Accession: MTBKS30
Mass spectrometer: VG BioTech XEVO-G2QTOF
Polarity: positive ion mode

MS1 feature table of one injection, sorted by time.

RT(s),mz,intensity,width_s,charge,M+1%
471,281.248,2.3e2,4,-,-
471,141.982,1.7e2,4,-,-
471,144.982,1.3e2,1,-,-
471,111.518,3.3e2,3,-,-
471,130.047,1.7e2,4,-,-
471,197.153,1.5e2,6,-,-
472,160.096,1.4e2,3,-,-
472,112.519,2.9e2,1,-,-
472,307.169,1.3e2,3,-,-
472,163.038,2.3e2,1,-,-
472,130.049,1.8e2,1,-,-
472,223.989,1.7e2,1,-,-
472,169.975,1.6e2,5,-,-
472,102.034,1.5e2,1,-,-
473,318.304,2.3e2,3,-,-
473,199.170,1.8e2,2,-,-
473,269.215,1.8e2,2,-,-
473,186.956,1.5e2,3,-,-
473,149.930,1.6e2,1,-,-
474,269.212,1.8e2,1,-,-
474,130.966,1.2e2,2,-,-
474,110.020,2.2e2,2,-,-
474,171.146,1.4e2,2,-,-
474,186.981,2.3e2,6,-,-
475,182.962,1.7e2,2,-,-
475,279.232,1.5e2,2,-,-
475,131.531,1.3e2,4,-,-
475,169.972,1.2e2,2,-,-
475,182.988,1.4e2,3,-,-
475,113.017,3.1e2,1,-,-
475,251.201,2.5e2,3,-,-
476,156.995,1.7e2,1,-,-
476,295.226,1.4e2,5,-,-
476,147.932,1.3e2,1,-,-
476,110.020,2.0e2,5,-,-
476,163.042,2.2e2,1,-,-
476,190.957,1.3e2,7,-,-
476,141.983,1.3e2,5,-,-
476,125.093,1.2e2,1,-,-
477,511.227,1.4e2,4,-,-
477,130.966,1.4e2,3,-,-
477,296.120,2.5e2,4,2,39
477,269.214,1.9e2,3,-,-
477,435.256,2.1e2,4,-,-
477,123.079,1.9e2,2,-,-
477,142.118,1.7e2,4,-,-
477,148.058,1.5e2,5,-,-
477,258.632,1.5e2,4,-,-
477,986.592,1.2e2,4,-,-
477,510.242,1.2e2,4,-,-
478,941.548,3.6e2,3,-,-
478,979.502,2.2e2,1,1,43
478,417.241,1.9e2,4,-,-
478,125.096,1.8e2,4,-,-
478,986.619,1.4e2,1,-,-
478,437.264,1.2e2,4,-,-
478,158.965,3.5e2,4,-,-
478,275.606,2.8e2,3,-,-
478,140.995,1.2e2,10,-,-
478,251.143,1.2e2,3,-,-
478,165.982,1.2e2,4,-,-
480,128.106,1.6e2,4,-,-
480,295.233,1.4e2,4,-,-
480,132.530,1.2e2,1,-,-
480,223.986,1.5e2,6,-,-
481,186.956,1.4e2,4,-,-
481,265.155,1.2e2,4,-,-
481,437.270,1.6e2,1,-,-
482,355.101,1.4e2,1,-,-
482,156.992,2.0e2,3,-,-
482,297.239,1.6e2,3,-,-
482,147.931,1.5e2,1,-,-
482,267.171,2.4e2,2,-,-
482,184.988,3.3e2,2,-,-
482,169.978,1.8e2,1,-,-
483,185.156,1.2e2,2,-,-
483,281.245,2.9e2,2,-,-
483,163.036,2.0e2,3,-,-
483,130.965,1.4e2,3,-,-
483,199.991,1.2e2,1,-,-
484,142.124,2.9e2,3,-,-
484,130.049,2.2e2,12,-,-
484,279.235,1.6e2,3,-,-
484,143.958,1.4e2,4,-,-
485,281.246,3.7e2,3,-,-
485,128.109,1.4e2,2,-,-
485,110.019,2.0e2,3,-,-
485,148.062,1.4e2,3,-,-
485,282.252,1.2e2,1,-,-
485,139.985,2.6e2,3,-,-
485,156.988,1.8e2,1,-,-
485,190.956,1.5e2,2,-,-
486,111.116,1.6e2,1,-,-
486,169.979,1.5e2,2,-,-
486,129.127,3.0e2,4,-,-
486,141.984,1.2e2,1,-,-
486,269.212,1.2e2,4,-,-
486,251.201,1.3e2,6,-,-
487,148.060,2.1e2,1,-,-
488,472.313,1.5e2,2,-,-
488,141.982,1.4e2,1,-,-
488,102.032,1.7e2,2,-,-
488,493.229,1.7e2,4,-,-
488,111.523,2.4e2,3,-,-
488,171.147,1.9e2,3,-,-
488,449.233,2.7e2,4,-,-
488,419.256,2.5e2,3,-,-
488,140.997,1.5e2,4,-,-
489,110.020,2.2e2,4,-,-
489,112.519,1.8e2,3,-,-
489,295.224,1.4e2,4,-,-
489,169.978,1.3e2,3,-,-
490,90.504,2.6e2,3,-,-
490,486.288,1.6e2,3,-,-
490,381.073,1.5e2,2,-,-
490,435.260,3.5e2,5,-,-
490,139.989,2.9e2,3,-,-
490,283.168,2.5e2,5,-,-
490,131.535,2.0e2,5,-,-
490,265.157,1.9e2,4,-,-
490,186.980,1.8e2,4,-,-
491,269.190,1.4e2,1,-,-
491,165.983,1.2e2,4,-,-
491,470.300,2.3e2,2,-,-
491,525.238,2.0e2,1,-,-
491,514.323,2.3e2,2,-,-
491,279.228,1.1e2,2,-,-
491,91.503,2.1e2,2,-,-
491,281.247,1.9e2,2,-,-
492,454.267,1.7e2,1,-,-
492,169.086,1.6e2,5,-,-
492,251.196,1.4e2,8,-,-
492,491.220,3.7e2,6,-,-
492,186.983,2.1e2,5,-,-
492,498.308,1.3e2,4,-,-
492,147.932,1.2e2,8,-,-
492,113.017,2.4e2,2,-,-
492,307.227,1.9e2,2,-,-
492,507.221,1.8e2,1,-,-
492,469.255,1.4e2,4,-,-
492,498.319,2.5e2,5,-,-
492,469.282,1.8e2,4,-,-
493,233.190,3.5e2,3,-,-
493,215.179,1.6e2,3,-,-
493,171.148,1.2e2,2,-,-
493,142.124,2.8e2,3,-,-
493,169.980,1.6e2,2,-,-
493,149.930,1.3e2,2,-,-
493,486.285,2.1e2,2,-,-
493,91.505,1.6e2,1,-,-
493,153.130,1.5e2,1,-,-
493,140.995,1.4e2,4,-,-
494,141.984,1.8e2,5,-,-
494,158.001,1.4e2,2,-,-
494,281.243,2.8e2,4,-,-
494,213.183,1.2e2,1,-,-
494,251.136,1.3e2,2,-,-
494,186.959,1.2e2,2,-,-
494,295.225,1.2e2,2,-,-
495,130.965,1.3e2,2,-,-
495,142.121,2.9e2,2,-,-
495,163.039,1.9e2,2,-,-
495,279.236,1.6e2,4,-,-
496,435.248,1.4e2,1,-,-
496,470.290,1.4e2,5,-,-
496,297.249,1.4e2,2,-,-
496,186.979,1.8e2,3,-,-
496,165.984,1.6e2,5,-,-
496,285.187,2.2e2,3,-,-
496,142.123,3.9e2,3,-,-
496,156.990,2.5e2,5,-,-
496,91.506,2.4e2,1,-,-
496,148.059,1.9e2,2,-,-
497,211.170,1.4e2,2,-,-
497,186.955,1.2e2,2,-,-
497,163.041,1.8e2,4,-,-
497,184.988,3.3e2,1,-,-
497,190.957,1.7e2,2,-,-
497,171.101,1.3e2,3,-,-
498,285.185,2.3e2,2,-,-
498,130.048,2.7e2,4,-,-
498,160.098,1.2e2,1,-,-
498,297.247,2.2e2,2,-,-
498,227.199,1.2e2,2,-,-
498,147.930,1.1e2,1,-,-
498,111.115,2.5e2,3,-,-
498,149.929,1.4e2,3,-,-
499,199.167,2.1e2,5,-,-
499,149.934,1.3e2,3,-,-
500,113.017,3.4e2,4,-,-
500,297.240,2.7e2,4,-,-
500,91.505,2.2e2,3,-,-
500,110.018,2.2e2,3,-,-
500,223.987,2.0e2,2,-,-
501,188.958,1.5e2,3,-,-
501,101.071,1.3e2,1,-,-
501,186.975,1.1e2,2,-,-
501,281.247,2.7e2,3,-,-
501,223.991,1.7e2,1,-,-
501,128.106,1.4e2,1,-,-
501,213.186,1.3e2,1,-,-
502,443.320,2.0e2,1,-,-
502,215.179,1.5e2,1,-,-
502,140.996,1.4e2,5,-,-
502,147.928,1.3e2,2,-,-
502,130.966,1.2e2,6,-,-
502,91.501,1.1e2,4,-,-
503,353.266,3.3e2,2,-,-
503,110.021,2.2e2,2,-,-
503,171.148,1.3e2,1,-,-
503,186.956,1.2e2,5,-,-
503,233.191,2.6e2,1,-,-
503,153.128,1.4e2,3,-,-
503,102.036,1.3e2,1,-,-
504,297.248,1.5e2,1,-,-
504,112.518,3.1e2,7,-,-
504,130.048,2.8e2,2,-,-
504,525.240,1.6e2,2,-,-
504,131.530,1.3e2,5,-,-
504,128.106,1.3e2,4,-,-
505,223.986,1.4e2,3,-,-
505,279.233,3.2e2,2,-,-
505,142.127,1.8e2,2,-,-
505,261.217,1.2e2,3,-,-
505,297.239,2.2e2,2,-,-
505,128.953,1.3e2,2,-,-
506,251.202,1.5e2,2,-,-
506,102.032,1.5e2,1,-,-
506,140.993,1.2e2,2,-,-
506,190.961,1.2e2,2,-,-
506,251.138,1.8e2,1,-,-
506,163.038,2.9e2,1,-,-
507,91.501,2.2e2,1,-,-
507,156.990,1.6e2,2,-,-
507,195.992,1.5e2,1,-,-
507,223.990,1.3e2,2,-,-
507,130.965,1.2e2,3,-,-
507,151.036,1.2e2,4,-,-
507,131.535,1.6e2,3,-,-
507,139.987,3.4e2,5,-,-
507,335.200,2.0e2,1,-,-
507,110.020,2.6e2,1,-,-
508,417.240,2.9e2,5,-,-
508,213.185,1.6e2,2,-,-
508,281.244,3.4e2,4,-,-
508,417.248,3.4e2,2,-,-
508,297.244,2.6e2,4,-,-
508,140.993,1.4e2,5,-,-
508,141.983,1.3e2,4,-,-
509,186.185,1.9e2,2,-,-
509,90.503,3.3e2,5,-,-
509,139.991,1.8e2,4,-,-
509,227.197,1.5e2,4,-,-
509,149.927,1.1e2,3,-,-
509,139.986,3.4e2,4,-,-
509,94.046,1.9e2,3,-,-
509,435.254,1.7e2,5,-,-
509,476.283,1.7e2,4,-,-
509,131.531,1.7e2,3,-,-
509,169.978,1.2e2,3,-,-
511,498.323,4.0e2,3,-,-
511,499.320,2.1e2,3,-,-
511,160.093,1.6e2,4,-,-
511,110.020,2.6e2,3,-,-
511,101.071,1.4e2,3,-,-
511,140.999,1.6e2,2,-,-
511,335.202,1.5e2,4,-,-
511,102.035,1.2e2,8,-,-
512,297.242,2.6e2,6,-,-
512,147.932,2.0e2,1,-,-
512,156.991,1.5e2,3,-,-
512,213.149,3.3e2,5,-,-
512,130.965,1.3e2,1,-,-
512,142.121,3.0e2,5,-,-
512,223.990,2.2e2,1,-,-
512,281.248,2.1e2,2,-,-
512,128.949,1.4e2,5,-,-
512,169.085,1.2e2,1,-,-
512,470.292,1.4e2,4,-,-
513,181.124,2.3e2,2,-,-
513,141.981,1.7e2,2,-,-
513,149.931,1.6e2,4,-,-
513,199.989,1.5e2,1,-,-
513,182.963,1.5e2,1,-,-
513,165.983,1.2e2,1,-,-
514,112.519,2.6e2,2,-,-
514,131.533,1.7e2,1,-,-
514,213.146,1.9e2,2,-,-
514,112.516,1.5e2,2,-,-
514,342.304,1.4e2,2,-,-
514,213.157,1.1e2,1,-,-
514,186.983,2.7e2,3,1,18
514,142.118,1.5e2,1,-,-
515,91.500,1.5e2,2,-,-
515,141.984,1.4e2,3,-,-
515,564.409,1.8e2,2,-,-
515,295.229,1.7e2,5,-,-
515,353.272,3.5e2,2,-,-
516,353.263,3.5e2,3,-,-
516,223.985,2.2e2,3,-,-
516,169.976,1.8e2,1,-,-
516,102.033,1.5e2,2,-,-
516,297.243,2.3e2,6,-,-
516,113.012,1.1e2,1,-,-
516,308.091,1.1e2,3,-,-
517,186.980,2.3e2,2,-,-
517,142.120,2.6e2,1,-,-
517,147.074,1.3e2,2,-,-
517,112.518,2.1e2,3,-,-
518,113.016,2.6e2,9,-,-
518,140.994,1.5e2,4,-,-
518,223.990,1.4e2,1,-,-
518,91.503,2.2e2,5,-,-
518,297.236,1.5e2,4,-,-
518,223.983,1.3e2,3,-,-
518,195.992,1.3e2,7,-,-
518,190.960,1.3e2,4,-,-
518,281.246,3.2e2,4,-,-
518,153.127,1.7e2,5,-,-
519,335.202,1.5e2,1,-,-
519,469.262,1.5e2,4,-,-
519,141.983,1.6e2,3,-,-
519,308.092,1.4e2,3,-,-
520,476.272,2.0e2,4,-,-
521,110.020,3.4e2,2,-,-
521,142.123,3.3e2,7,-,-
521,188.959,1.6e2,5,-,-
521,147.932,1.5e2,6,-,-
521,94.045,1.2e2,6,-,-
521,227.200,1.8e2,5,-,-
521,165.982,1.2e2,3,-,-
522,256.915,1.1e2,2,-,-
523,195.993,1.4e2,2,-,-
523,186.977,1.6e2,1,-,-
523,128.107,1.6e2,3,-,-
523,186.982,2.4e2,2,-,-
523,153.132,1.7e2,2,-,-
523,297.241,1.5e2,2,-,-
523,165.986,1.2e2,1,-,-
523,519.331,2.6e2,2,-,-
523,190.955,1.3e2,5,-,-
523,241.177,1.3e2,1,-,-
523,141.986,1.2e2,1,-,-
524,169.979,1.4e2,2,-,-
524,251.201,1.4e2,2,-,-
524,223.992,1.8e2,1,-,-
524,437.270,1.2e2,2,-,-
524,142.121,3.0e2,2,-,-
524,171.148,1.3e2,1,-,-
525,139.990,2.9e2,2,-,-
525,190.960,1.4e2,2,-,-
525,163.041,2.1e2,5,-,-
525,141.982,1.9e2,4,-,-
525,297.246,1.8e2,2,-,-
525,149.931,1.6e2,5,-,-
525,227.198,1.3e2,3,-,-
525,188.963,1.5e2,2,-,-
525,335.198,1.3e2,4,-,-
525,190.955,1.7e2,3,-,-
526,91.503,2.8e2,3,-,-
526,295.231,1.2e2,3,-,-
526,130.049,2.0e2,10,-,-
526,223.988,1.7e2,3,-,-
526,102.032,1.5e2,5,-,-
526,195.992,1.3e2,3,-,-
526,451.155,1.2e2,2,-,-
526,148.060,1.9e2,2,-,-
526,182.961,1.5e2,5,-,-
526,153.133,1.2e2,1,-,-
526,251.198,1.2e2,2,-,-
527,186.981,3.0e2,3,-,-
527,141.984,2.5e2,2,-,-
527,171.148,2.2e2,2,-,-
527,90.500,2.1e2,2,-,-
527,188.960,1.3e2,2,-,-
527,101.069,1.2e2,1,-,-
527,130.053,1.4e2,2,-,-
528,169.976,1.3e2,7,-,-
528,156.993,1.2e2,4,-,-
528,148.061,2.4e2,2,-,-
528,163.037,1.1e2,2,-,-
528,158.963,2.6e2,2,-,-
528,91.503,1.9e2,5,-,-
528,128.106,1.4e2,1,-,-
529,297.244,1.8e2,1,-,-
529,153.126,1.7e2,2,-,-
529,342.295,1.1e2,2,-,-
529,142.121,2.7e2,3,-,-
529,139.987,3.3e2,4,-,-
530,110.019,3.0e2,3,-,-
530,335.200,2.1e2,4,-,-
530,112.519,2.6e2,3,-,-
530,186.981,2.1e2,4,-,-
530,188.958,1.3e2,8,-,-
532,279.237,1.9e2,4,-,-
532,141.983,1.5e2,3,-,-
532,279.232,3.7e2,6,-,-
532,381.077,1.2e2,3,-,-
532,139.990,2.7e2,3,-,-
532,297.238,2.6e2,5,-,-
